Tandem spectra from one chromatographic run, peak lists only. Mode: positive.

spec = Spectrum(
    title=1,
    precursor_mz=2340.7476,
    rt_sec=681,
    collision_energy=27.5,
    mzs=[184.0739, 198.0903, 225.9345, 287.4271, 554.6962, 786.6029, 1010.8298, 1383.5061],
    intensities=[100, 4, 4, 4, 5, 10, 5, 6]
)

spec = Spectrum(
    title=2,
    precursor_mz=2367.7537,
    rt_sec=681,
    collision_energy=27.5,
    mzs=[184.0740, 198.0904, 362.5595, 603.5322, 625.5183, 626.5242, 749.5137, 750.5102, 808.5820, 809.5911],
    intensities=[100, 15, 9, 13, 71, 19, 38, 15, 69, 24]
)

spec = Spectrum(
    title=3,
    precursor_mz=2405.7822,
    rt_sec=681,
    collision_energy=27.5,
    mzs=[184.0736, 198.0897, 603.5325, 604.5376, 625.5179, 626.5208, 749.5132, 750.5149, 808.5853, 809.5874],
    intensities=[73, 21, 27, 22, 100, 61, 76, 29, 99, 55]
)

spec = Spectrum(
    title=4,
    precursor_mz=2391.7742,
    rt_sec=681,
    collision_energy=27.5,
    mzs=[184.0738, 603.5396, 625.5141, 626.5255, 749.5098, 750.5250, 808.5850, 809.5886, 2067.8276, 2281.5383],
    intensities=[100, 30, 94, 37, 70, 27, 82, 33, 15, 16]
)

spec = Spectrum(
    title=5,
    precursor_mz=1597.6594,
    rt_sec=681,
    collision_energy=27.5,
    mzs=[146.9823, 184.0740, 185.0775, 625.5175, 626.5225, 627.5247, 749.5137, 750.5132, 809.5903, 810.5964],
    intensities=[11, 100, 6, 8, 9, 6, 5, 5, 5, 5]
)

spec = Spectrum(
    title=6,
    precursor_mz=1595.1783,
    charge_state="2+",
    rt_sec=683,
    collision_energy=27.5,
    mzs=[465.2376, 603.5366, 604.5404, 625.5187, 626.5219, 749.5120, 750.5150, 808.5851, 809.5883, 1595.1978],
    intensities=[4, 21, 13, 97, 56, 71, 47, 100, 71, 4]
)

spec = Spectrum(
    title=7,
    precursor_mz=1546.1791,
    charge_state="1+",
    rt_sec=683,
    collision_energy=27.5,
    mzs=[184.0739, 786.6071],
    intensities=[100, 3]
)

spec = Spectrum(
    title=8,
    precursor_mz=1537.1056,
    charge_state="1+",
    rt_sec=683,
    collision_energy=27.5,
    mzs=[123.3847, 131.7613, 184.0743, 271.0840, 341.3048, 342.3093, 627.5388, 627.6331, 628.5412, 949.2659],
    intensities=[11, 11, 23, 11, 55, 16, 100, 18, 56, 14]
)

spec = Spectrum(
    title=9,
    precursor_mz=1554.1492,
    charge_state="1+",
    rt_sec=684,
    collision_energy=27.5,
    mzs=[184.0740, 185.0775],
    intensities=[100, 5]
)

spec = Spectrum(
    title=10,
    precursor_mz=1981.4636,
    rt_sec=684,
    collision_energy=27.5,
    mzs=[146.9824, 184.0740, 198.0893, 603.5405, 625.5181, 626.5231, 749.5128, 750.5185, 808.5878, 809.5909],
    intensities=[35, 100, 8, 15, 71, 38, 36, 18, 36, 25]
)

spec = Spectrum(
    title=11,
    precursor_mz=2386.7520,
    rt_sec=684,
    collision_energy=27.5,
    mzs=[184.0741, 603.5410, 604.5391, 625.5189, 626.5208, 627.5276, 749.5120, 750.5143, 808.5842, 809.5886],
    intensities=[35, 23, 14, 100, 53, 17, 62, 39, 68, 45]
)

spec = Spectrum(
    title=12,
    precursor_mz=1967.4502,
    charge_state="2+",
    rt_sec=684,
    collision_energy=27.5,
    mzs=[625.5215, 626.5283, 749.5140, 786.6068, 808.5844, 809.5953, 1908.5520, 2090.5515, 2806.1897, 3264.5034],
    intensities=[93, 37, 67, 64, 100, 39, 27, 29, 34, 28]
)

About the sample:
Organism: Mus musculus
Mass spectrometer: Thermo Q Exactive Orbitrap
This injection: medium: linoleic acid-enriched diet; material: blood plasma; treatment: vehicle; sample source: Plasma; chromatography: Reversed phase; Thermo Acclaim C30 (150 x 2.1mm,3um); diet: LA
Data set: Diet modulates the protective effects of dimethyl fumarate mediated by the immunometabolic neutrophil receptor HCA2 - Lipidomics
